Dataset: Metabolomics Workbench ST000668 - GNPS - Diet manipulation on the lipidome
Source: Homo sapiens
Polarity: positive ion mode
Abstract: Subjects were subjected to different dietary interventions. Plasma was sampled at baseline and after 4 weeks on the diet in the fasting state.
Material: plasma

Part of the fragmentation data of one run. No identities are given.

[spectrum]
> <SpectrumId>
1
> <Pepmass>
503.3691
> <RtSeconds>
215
[149.0238, 35];
[167.0317, 22];
[209.0827, 13];
[279.1584, 8];
[383.3274, 17];
[391.2822, 58];
[391.3134, 15];
[436.3426, 100];
[450.3512, 8];
[475.2986, 21];
[478.2979, 8];
[478.3880, 48];
[478.4096, 13];
[503.3685, 52]

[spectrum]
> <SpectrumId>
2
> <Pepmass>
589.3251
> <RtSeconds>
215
[59.0628, 52];
[119.0844, 11];
[307.1121, 13];
[383.3339, 23];
[391.2814, 47];
[397.2100, 12];
[436.3386, 34];
[475.2993, 11];
[478.3958, 19];
[503.3676, 77];
[531.2691, 100];
[559.4617, 12];
[576.3348, 39];
[589.3315, 22]

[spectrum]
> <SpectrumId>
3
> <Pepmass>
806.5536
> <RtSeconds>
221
[149.0222, 1];
[184.0728, 27];
[279.1561, 1];
[301.1433, 2];
[391.2825, 8];
[413.2656, 98];
[414.2675, 2];
[415.2716, 1];
[650.4391, 2];
[770.5261, 2];
[772.5435, 2];
[788.5400, 2];
[803.5419, 35];
[806.5526, 100]

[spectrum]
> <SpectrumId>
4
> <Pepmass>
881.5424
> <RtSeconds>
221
[184.0721, 14];
[391.2831, 2];
[413.2645, 27];
[427.1948, 3];
[650.4365, 2];
[718.4619, 2];
[770.5307, 3];
[772.5435, 3];
[788.5322, 2];
[803.5434, 13];
[806.5514, 100];
[822.5020, 2];
[863.5602, 2];
[881.5418, 89]

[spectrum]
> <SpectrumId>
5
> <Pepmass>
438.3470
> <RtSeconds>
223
[149.0216, 3];
[151.0275, 3];
[267.2677, 6];
[285.2762, 5];
[298.3079, 30];
[327.3256, 7];
[341.3050, 100];
[359.3130, 46];
[376.3409, 11];
[393.2857, 5];
[397.2887, 5];
[397.3256, 9];
[423.3439, 57];
[438.3438, 10]

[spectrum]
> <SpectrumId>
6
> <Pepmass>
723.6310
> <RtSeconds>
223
[151.0250, 4];
[267.2668, 5];
[298.3094, 17];
[341.3042, 64];
[345.3330, 5];
[359.3130, 36];
[365.3220, 100];
[376.3351, 4];
[413.2670, 4];
[421.3528, 7];
[423.3442, 42];
[438.2986, 4];
[438.3441, 11];
[723.6285, 28]

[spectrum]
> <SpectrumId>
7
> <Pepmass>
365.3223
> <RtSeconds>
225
[137.1335, 9];
[152.0625, 2];
[163.0921, 12];
[256.2967, 62];
[341.0865, 7];
[341.3062, 43];
[365.3179, 100]

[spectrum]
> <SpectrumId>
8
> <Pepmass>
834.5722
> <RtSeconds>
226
[149.0233, 4];
[184.0730, 19];
[279.1600, 3];
[381.2951, 6];
[391.2841, 32];
[413.2658, 11];
[576.2701, 3];
[761.4820, 3];
[762.5390, 6];
[771.5624, 2];
[780.5497, 100];
[798.5593, 40];
[817.5489, 22];
[834.5729, 20]

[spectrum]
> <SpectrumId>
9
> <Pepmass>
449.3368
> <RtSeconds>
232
[59.0624, 100];
[59.0870, 1];
[142.1233, 1];
[293.2803, 1];
[310.3097, 81];
[449.3369, 11]

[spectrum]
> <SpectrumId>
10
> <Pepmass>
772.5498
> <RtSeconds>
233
[184.0724, 48];
[310.3100, 30];
[413.2641, 8];
[414.2699, 10];
[436.3395, 2];
[437.3513, 2];
[449.3357, 11];
[460.3766, 2];
[478.3241, 1];
[478.3876, 19];
[613.4888, 1];
[754.5371, 100];
[755.4423, 1];
[772.5472, 61]

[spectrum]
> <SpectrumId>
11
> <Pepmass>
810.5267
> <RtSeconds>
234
[184.0726, 12];
[627.4545, 3];
[751.4514, 4];
[754.5381, 2];
[770.5312, 1];
[788.5428, 100];
[810.5258, 33]

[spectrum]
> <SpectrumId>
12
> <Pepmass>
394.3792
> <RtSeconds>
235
[59.0623, 16];
[121.0295, 2];
[149.0233, 100];
[167.0334, 8];
[191.0694, 2];
[209.0772, 1];
[279.1612, 4];
[319.2980, 2];
[336.3289, 3];
[358.2073, 2];
[358.3078, 5];
[381.2969, 5];
[381.3827, 1];
[391.2812, 13]
